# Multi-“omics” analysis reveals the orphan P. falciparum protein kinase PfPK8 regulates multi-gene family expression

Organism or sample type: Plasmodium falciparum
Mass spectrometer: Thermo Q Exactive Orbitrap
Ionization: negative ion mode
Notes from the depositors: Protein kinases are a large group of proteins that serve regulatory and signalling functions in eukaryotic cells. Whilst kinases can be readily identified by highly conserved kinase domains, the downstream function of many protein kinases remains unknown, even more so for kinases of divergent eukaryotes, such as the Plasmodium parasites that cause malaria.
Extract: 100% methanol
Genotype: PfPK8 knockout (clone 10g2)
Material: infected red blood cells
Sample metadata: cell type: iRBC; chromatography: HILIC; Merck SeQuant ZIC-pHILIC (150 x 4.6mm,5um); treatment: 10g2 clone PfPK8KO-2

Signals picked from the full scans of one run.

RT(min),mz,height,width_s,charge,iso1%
26.48,830.730,4.9e4,5,-,-
26.49,112.994,2.1e5,6,-,-
26.49,442.853,8.2e4,10,-,-
26.49,462.847,6.8e4,11,2,33
26.51,336.888,1.1e5,9,2,31
26.51,450.842,8.6e4,8,-,-
26.51,515.831,6.9e4,10,-,-
26.53,165.019,1.2e5,117,-,-
26.53,283.906,5.4e4,9,-,-
26.55,356.885,1.1e5,10,2,28
26.55,303.903,1.0e5,13,2,25
26.55,409.867,9.2e4,11,2,26
26.55,250.921,9.0e4,13,2,29
26.55,397.859,7.9e4,12,-,-
26.55,417.855,7.2e4,10,-,-
26.56,112.977,1.7e5,9,-,-
26.56,408.855,1.1e5,12,-,-
26.56,291.895,1.0e5,8,-,-
26.56,364.873,9.6e4,10,-,-
26.56,344.877,9.0e4,13,-,-
26.56,311.892,8.6e4,9,-,-
26.56,352.894,5.7e4,11,-,-
26.56,239.930,5.4e4,13,2,27
26.56,503.824,5.0e4,11,1,34
26.58,180.958,1.4e5,22,1,11
26.58,355.873,8.5e4,10,-,-
26.58,394.850,7.1e4,11,-,-
26.58,375.869,6.9e4,10,-,-
26.58,328.878,5.8e4,12,-,-
26.58,94.993,5.1e4,24,-,-
26.60,112.979,1.3e5,11,-,-
26.60,90.971,8.9e4,31,-,-
26.60,222.915,7.2e4,23,-,-
26.60,522.806,7.0e4,9,-,-
26.60,500.818,6.1e4,12,-,-
26.62,416.842,2.1e5,7,-,-
26.62,166.054,9.9e4,27,-,-
26.62,456.834,8.6e4,9,-,-
26.62,96.960,6.4e4,31,-,-
26.62,628.771,6.4e4,10,-,-
